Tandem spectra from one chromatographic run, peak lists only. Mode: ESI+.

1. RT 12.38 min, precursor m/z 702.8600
90.9767 36; 158.9642 50; 226.9516 100; 227.9553 4; 294.9387 5; 362.9265 20; 430.9134 5

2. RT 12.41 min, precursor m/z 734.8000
90.9767 43; 158.9642 53; 226.9515 100; 362.9268 18

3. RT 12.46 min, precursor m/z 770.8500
90.9766 36; 158.9642 56; 226.9515 100; 227.9546 4; 294.9375 5; 362.9263 23; 430.9128 11

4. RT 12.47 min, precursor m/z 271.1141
90.9766 3; 124.0870 7; 135.0028 56; 136.0069 2; 148.0872 6; 162.9981 15; 213.1127 2; 225.1119 3; 230.1399 38; 231.1240 19; 254.2476 10; 271.1151 100

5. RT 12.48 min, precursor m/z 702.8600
90.9766 35; 158.9642 49; 226.9516 100; 227.9549 5; 294.9385 5; 362.9265 20; 430.9131 5

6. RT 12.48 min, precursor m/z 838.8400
87.0442 4; 90.9767 30; 158.9641 45; 226.9516 100; 227.9540 5; 294.9381 5; 362.9263 25; 430.9136 19

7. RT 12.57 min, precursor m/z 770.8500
90.9767 35; 158.9642 49; 226.9516 100; 227.9548 6; 294.9374 4; 362.9263 25; 430.9128 11

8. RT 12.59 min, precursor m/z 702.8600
90.9767 36; 158.9642 49; 226.9516 100; 294.9384 5; 362.9266 18; 430.9136 6

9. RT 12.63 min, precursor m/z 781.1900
79.0258 3; 87.0441 31; 90.9764 4; 209.8065 4; 226.9512 4; 364.2449 4; 377.4097 3; 781.1871 100

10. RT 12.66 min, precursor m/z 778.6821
87.0442 11; 90.9768 10; 158.9646 9; 226.9521 13; 371.1630 8; 497.4079 58; 498.4120 16; 778.6807 100

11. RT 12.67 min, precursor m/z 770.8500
90.9766 35; 158.9642 47; 226.9516 100; 294.9380 4; 362.9266 21; 430.9136 10

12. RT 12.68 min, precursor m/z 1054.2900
90.9766 9; 91.0574 71; 149.0446 20; 167.0555 50; 221.0849 14; 225.0427 46; 226.9520 16; 239.0947 75; 281.0514 12; 285.0082 26; 299.0608 100; 300.0614 21; 344.9756 19; 355.0702 68; 356.0716 17; 359.0284 45; 360.0296 10; 429.0890 10

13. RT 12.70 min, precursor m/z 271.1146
90.9768 4; 124.0871 3; 135.0029 54; 148.0872 3; 162.9975 10; 189.1137 2; 213.1138 2; 225.1111 7; 230.1405 46; 231.1240 24; 254.2474 8; 271.1151 100

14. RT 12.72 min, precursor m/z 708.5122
226.9518 7; 327.0768 7; 383.1409 29; 384.1447 7; 439.2039 48; 440.2057 17; 495.2658 100; 496.2687 36; 551.3280 44; 552.3312 18; 607.3904 45; 608.3945 24; 663.4543 32; 664.4572 21

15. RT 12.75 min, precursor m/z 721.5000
81.0312 8; 87.0441 100; 88.0471 6; 90.9766 21; 117.0907 7; 129.9869 5; 158.9645 25; 172.1471 6; 203.1271 6; 226.9517 28; 243.9404 7; 262.1741 5; 327.0774 6; 505.4006 25; 506.4048 6; 519.2614 34; 705.4969 23; 710.5464 8

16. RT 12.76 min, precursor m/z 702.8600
87.0441 6; 90.9766 38; 158.9642 51; 226.9516 100; 294.9373 5; 362.9264 20; 430.9134 5

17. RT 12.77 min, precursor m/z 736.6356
90.9766 5; 107.9669 2; 158.9643 5; 226.9515 10; 243.9414 2; 455.3606 28; 456.3651 8; 457.3765 27; 458.3791 8; 736.6326 100

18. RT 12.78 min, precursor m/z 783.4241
87.0442 22; 198.9642 5; 270.9851 19; 273.1794 8; 329.0275 22; 555.2210 72; 556.2245 21; 783.4282 100

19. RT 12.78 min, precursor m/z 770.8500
90.9767 34; 158.9642 47; 226.9516 100; 294.9389 4; 362.9264 23; 430.9133 9

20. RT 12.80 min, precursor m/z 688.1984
91.0574 100; 93.0542 29; 167.0556 39; 225.0430 22; 227.0401 23; 239.0948 19; 241.0925 27; 287.0074 24; 301.0595 18; 357.0678 32; 359.0285 22; 360.0297 40; 361.0266 81; 362.0269 52; 363.0242 44; 431.0870 31; 432.0858 24; 433.0865 30

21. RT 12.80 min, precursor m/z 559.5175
90.9765 1; 91.9254 1; 135.0031 1; 158.9642 1; 162.9982 1; 218.9215 1; 225.7399 1; 226.9522 1; 357.1505 1; 519.2607 18; 559.5172 100

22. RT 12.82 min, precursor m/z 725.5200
469.2774 16; 470.2784 5; 497.3081 8; 685.4355 100; 725.5165 61

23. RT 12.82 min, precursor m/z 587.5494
80.9480 3; 87.0442 2; 90.9768 5; 158.9643 2; 162.9980 1; 216.9235 5; 226.9514 5; 230.9860 1; 260.9092 1; 297.2809 1; 298.9714 1; 519.2599 19; 520.2645 10; 587.5490 100

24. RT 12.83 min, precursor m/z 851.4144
270.9859 13; 329.0276 13; 555.2218 56; 556.2241 11; 783.4300 100; 784.4337 65

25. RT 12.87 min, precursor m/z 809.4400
87.0440 14; 90.9765 15; 129.9875 25; 158.9643 20; 198.9651 4; 226.9515 44; 265.9622 44; 270.9853 20; 288.9954 4; 299.1960 4; 329.0292 28; 362.9257 5; 401.9367 7; 555.2207 53; 556.2219 6; 581.2346 28; 582.2426 5; 809.4444 100

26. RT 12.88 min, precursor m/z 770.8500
90.9767 34; 158.9642 52; 226.9516 100; 294.9383 5; 362.9263 21; 430.9134 10

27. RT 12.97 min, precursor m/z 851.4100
90.9770 4; 158.9637 7; 226.9506 12; 270.9848 13; 329.0271 7; 555.2220 45; 556.2266 13; 783.4300 100; 784.4312 63

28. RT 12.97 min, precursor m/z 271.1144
90.9767 2; 124.0871 2; 135.0029 45; 136.0059 2; 148.0868 7; 149.0715 2; 162.9973 11; 225.1089 3; 230.1397 40; 231.1240 15; 254.2481 11; 271.1148 100

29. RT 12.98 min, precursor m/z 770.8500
90.9767 34; 158.9642 48; 226.9516 100; 294.9380 5; 362.9266 24; 430.9143 12

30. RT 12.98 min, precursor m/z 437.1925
80.9480 14; 87.9765 2; 90.9765 14; 91.9264 4; 104.0082 2; 107.9669 14; 135.0026 3; 147.0140 9; 149.9571 2; 158.9642 10; 216.9227 13; 226.9515 3; 233.0265 4; 353.1424 2; 437.1927 100

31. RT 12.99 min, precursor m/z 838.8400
90.9767 26; 158.9642 41; 226.9517 100; 227.9553 4; 294.9378 5; 362.9267 25; 430.9140 19

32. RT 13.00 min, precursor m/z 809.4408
87.0440 10; 90.9769 42; 129.9876 41; 158.9642 39; 197.9747 6; 226.9522 54; 265.9622 80; 270.9857 10; 329.0269 28; 362.9284 6; 401.9347 9; 462.8452 5; 555.2216 46; 556.2233 7; 581.2354 39; 715.2469 5; 809.4465 100

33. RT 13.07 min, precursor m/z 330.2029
83.0605 11; 124.0869 83; 125.0710 5; 125.0906 6; 148.0869 16; 165.1136 75; 166.0976 23; 166.1167 8; 207.1241 100; 208.1273 15; 230.1401 6

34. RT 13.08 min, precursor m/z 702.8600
90.9767 36; 158.9642 49; 226.9517 100; 227.9550 4; 294.9381 6; 362.9265 20; 430.9138 5

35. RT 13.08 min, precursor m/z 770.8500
90.9767 31; 158.9642 46; 226.9517 100; 227.9551 5; 294.9384 5; 362.9266 25; 430.9138 12

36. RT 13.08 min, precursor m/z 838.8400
90.9767 27; 158.9642 35; 226.9517 100; 227.9543 5; 288.9213 4; 294.9384 7; 362.9266 32; 430.9142 27

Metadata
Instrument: Q Exactive
Study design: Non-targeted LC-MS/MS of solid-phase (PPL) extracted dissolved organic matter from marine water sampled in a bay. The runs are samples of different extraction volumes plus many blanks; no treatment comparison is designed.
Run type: blank
Method: positive mode
Data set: Marine DOM Hawaii K-Bay Survey
